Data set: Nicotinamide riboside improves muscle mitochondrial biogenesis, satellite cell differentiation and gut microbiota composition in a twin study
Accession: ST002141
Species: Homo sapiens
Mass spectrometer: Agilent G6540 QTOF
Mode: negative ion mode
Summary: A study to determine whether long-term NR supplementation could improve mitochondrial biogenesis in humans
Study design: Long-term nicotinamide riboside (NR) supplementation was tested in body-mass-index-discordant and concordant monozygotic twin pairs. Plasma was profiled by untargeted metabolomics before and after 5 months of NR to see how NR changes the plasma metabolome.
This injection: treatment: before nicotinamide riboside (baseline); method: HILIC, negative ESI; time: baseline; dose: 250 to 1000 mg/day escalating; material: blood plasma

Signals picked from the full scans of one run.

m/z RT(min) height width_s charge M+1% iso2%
280.987 11.35 1.2e3 12 - - -
540.996 11.35 1.2e3 9 - - -
240.992 11.35 1.1e3 16 - - -
837.008 11.35 1.0e3 9 - - -
805.010 11.35 9.7e2 7 - - -
867.005 11.35 9.6e2 30 - - -
803.009 11.35 9.0e2 6 - - -
564.999 11.36 1.3e3 48 - - -
634.998 11.36 1.2e3 20 - - -
813.003 11.36 1.2e3 29 - - -
811.004 11.36 1.0e3 44 - - -
242.988 11.36 9.2e2 14 - - -
905.003 11.36 8.8e2 32 - - -
1047.014 11.36 8.7e2 18 - - -
719.002 11.37 1.2e3 42 - - -
398.993 11.37 1.1e3 9 - - -
494.996 11.37 1.1e3 24 - - -
788.997 11.37 1.0e3 9 - - -
576.991 11.37 9.8e2 12 - - -
931.007 11.37 9.6e2 64 - - -
639.000 11.38 1.3e3 36 - - -
771.003 11.38 1.1e3 64 - - -
879.004 11.38 9.7e2 89 - - -
793.002 11.38 9.6e2 33 - - -
935.008 11.38 9.4e2 22 - - -
787.000 11.38 9.4e2 16 - - -
989.007 11.38 9.0e2 28 - - -
312.992 11.39 1.2e3 33 - - -
426.993 11.39 1.2e3 21 - - -
507.000 11.39 1.2e3 12 1 45 -
525.001 11.39 1.0e3 5 - - -
819.000 11.39 1.0e3 12 - - -
907.010 11.39 8.6e2 21 - - -
782.997 11.40 1.1e3 5 - - -
785.004 11.40 1.0e3 45 - - -
316.986 11.40 1.0e3 4 - - -
864.999 11.40 9.5e2 12 - - -
330.993 11.40 9.4e2 17 - - -
1003.010 11.40 8.6e2 4 - - -
661.002 11.41 1.2e3 34 - - -
683.000 11.41 1.2e3 43 - - -
691.002 11.41 1.2e3 13 - - -
478.994 11.41 1.1e3 31 - - -
381.000 11.41 1.1e3 4 - - -
590.993 11.41 1.1e3 6 - - -
254.987 11.41 9.2e2 13 - - -
502.997 11.42 1.3e3 39 - - -
428.998 11.42 1.3e3 10 - - -
524.994 11.42 1.3e3 38 - - -
482.995 11.42 1.3e3 43 - - -
412.998 11.42 1.1e3 17 - - -
526.993 11.42 1.0e3 9 - - -
292.989 11.42 9.8e2 23 - - -
282.996 11.42 9.5e2 6 - - -
829.003 11.42 9.5e2 46 - - -
246.982 11.42 8.9e2 12 - - -
587.000 11.43 1.3e3 30 - - -
705.003 11.43 1.3e3 51 - - -
510.998 11.43 1.2e3 21 - - -
412.991 11.43 1.2e3 6 - - -
631.005 11.43 1.1e3 7 - - -
756.999 11.43 1.1e3 15 - - -
809.004 11.43 1.1e3 33 - - -
903.008 11.43 9.4e2 34 - - -
649.005 11.43 9.1e2 3 - - -
320.992 11.43 9.0e2 7 - - -
256.988 11.44 1.3e3 58 - - -
334.990 11.44 1.3e3 10 - - -
450.990 11.44 1.2e3 3 - - -
713.002 11.44 1.2e3 36 - - -
592.998 11.44 1.2e3 18 - - -
298.995 11.44 1.2e3 45 - - -
699.001 11.44 1.1e3 39 - - -
799.003 11.44 1.1e3 43 - - -
841.005 11.44 1.1e3 45 - - -
893.003 11.44 9.0e2 17 - - -
927.007 11.44 9.0e2 75 - - -
284.998 11.44 8.5e2 4 - - -
640.997 11.45 1.1e3 6 - - -
274.989 11.45 1.1e3 7 - - -
889.005 11.45 9.8e2 28 - - -
909.007 11.45 9.1e2 37 - - -
823.002 11.45 8.8e2 29 - - -
919.006 11.45 8.3e2 7 - - -
482.999 11.46 1.3e3 6 - - -
473.000 11.46 1.2e3 7 - - -
781.003 11.46 1.1e3 34 - - -
915.006 11.46 1.0e3 15 - - -
428.993 11.46 1.0e3 4 - - -
938.995 11.46 8.8e2 7 - - -
941.006 11.46 8.5e2 45 - - -
865.010 11.46 8.4e2 15 - - -
479.000 11.47 1.2e3 9 - - -
735.005 11.47 1.1e3 43 - - -
212.994 11.47 1.1e3 8 - - -
755.003 11.47 1.1e3 16 - - -
647.001 11.48 1.2e3 39 - - -
430.992 11.48 1.2e3 6 - - -
626.994 11.48 1.2e3 4 - - -
779.007 11.48 1.1e3 9 - - -
703.001 11.48 1.1e3 13 - - -
805.004 11.48 9.9e2 35 - - -
223.000 11.48 9.3e2 21 - - -
726.998 11.48 9.0e2 4 - - -
518.998 11.49 1.3e3 45 - - -
380.995 11.49 1.3e3 26 - - -
622.999 11.49 1.2e3 52 - - -
336.990 11.49 1.2e3 7 - - -
364.994 11.49 1.1e3 13 - - -
977.009 11.49 9.9e2 56 - - -
278.992 11.49 9.7e2 6 - - -
348.994 11.50 1.2e3 22 - - -
737.002 11.50 1.2e3 48 - - -
869.006 11.50 9.6e2 39 - - -
819.008 11.50 9.4e2 26 - - -
793.009 11.50 9.2e2 16 - - -
849.001 11.50 8.6e2 6 - - -
842.997 11.50 8.6e2 5 - - -
1005.008 11.50 8.5e2 45 - - -
653.002 11.51 1.3e3 24 - - -
545.000 11.51 1.2e3 16 - - -
650.998 11.52 1.2e3 9 - - -
815.004 11.52 1.1e3 37 - - -
286.988 11.52 1.0e3 10 - - -
288.995 11.52 1.0e3 10 - - -
572.999 11.53 1.3e3 34 - - -
552.997 11.53 1.2e3 43 - - -
777.004 11.53 1.2e3 43 - - -
230.990 11.53 1.2e3 9 - - -
883.005 11.53 1.0e3 39 - - -
320.997 11.53 9.7e2 13 - - -
803.006 11.53 9.6e2 12 - - -
355.000 11.54 1.3e3 6 - - -
606.999 11.54 1.3e3 43 - - -
727.008 11.54 1.2e3 14 - - -
630.998 11.54 1.2e3 2 - - -
711.003 11.54 1.2e3 56 - - -
795.005 11.54 1.1e3 70 - - -
593.000 11.54 1.0e3 6 - - -
827.005 11.54 9.9e2 17 - - -
250.990 11.55 1.3e3 4 - - -
857.006 11.55 1.1e3 53 - - -
794.992 11.55 9.4e2 4 - - -
899.002 11.55 9.2e2 12 - - -
278.989 11.55 9.1e2 4 - - -
284.992 11.55 8.8e2 4 - - -
715.002 11.56 1.1e3 15 - - -
709.007 11.56 1.1e3 15 - - -
627.002 11.56 1.1e3 7 - - -
765.000 11.56 9.4e2 16 - - -
791.009 11.56 8.7e2 10 - - -
633.000 11.57 1.2e3 29 - - -
877.005 11.57 1.0e3 43 - - -
739.012 11.57 9.9e2 7 - - -
873.016 11.57 8.6e2 4 - - -
619.001 11.58 1.2e3 42 - - -
510.995 11.58 1.2e3 7 - - -
777.005 11.58 1.1e3 13 - - -
841.015 11.58 9.4e2 4 - - -
689.001 11.59 1.2e3 16 - - -
702.997 11.59 1.1e3 10 - - -
526.992 11.59 9.7e2 4 - - -
871.007 11.59 8.6e2 30 - - -
725.003 11.60 1.3e3 55 - - -
316.990 11.60 1.3e3 21 - - -
560.998 11.60 1.2e3 24 - - -
280.986 11.60 1.2e3 19 - - -
590.999 11.60 1.1e3 18 - - -
749.003 11.60 1.1e3 14 - - -
527.002 11.60 1.1e3 4 - - -
307.000 11.61 1.2e3 2 - - -
602.999 11.61 1.2e3 3 - - -
367.000 11.61 1.1e3 7 - - -
756.999 11.61 1.0e3 8 - - -
792.999 11.61 9.6e2 10 - - -
899.011 11.61 8.3e2 26 - - -
552.993 11.62 1.3e3 18 - - -
452.992 11.62 1.3e3 5 - - -
610.999 11.62 1.3e3 29 - - -
662.999 11.62 1.2e3 18 - - -
613.006 11.62 1.1e3 4 - - -
845.007 11.62 1.0e3 9 - - -
821.008 11.62 1.0e3 60 - - -
719.002 11.62 1.0e3 7 - - -
767.004 11.63 1.2e3 47 - - -
723.001 11.63 1.2e3 48 - - -
517.000 11.63 1.2e3 6 - - -
913.007 11.63 8.5e2 83 - - -
476.991 11.64 1.2e3 5 - - -
632.996 11.64 1.2e3 12 - - -
223.000 11.64 1.0e3 15 - - -
829.006 11.64 9.6e2 46 - - -
835.005 11.64 9.6e2 39 - - -
192.990 11.64 9.5e2 26 - - -
841.006 11.64 9.3e2 48 - - -
428.998 11.65 1.1e3 16 - - -
839.004 11.65 1.0e3 37 - - -
291.005 11.65 8.8e2 4 - - -
880.997 11.65 8.5e2 17 - - -
248.996 11.65 8.3e2 10 - - -
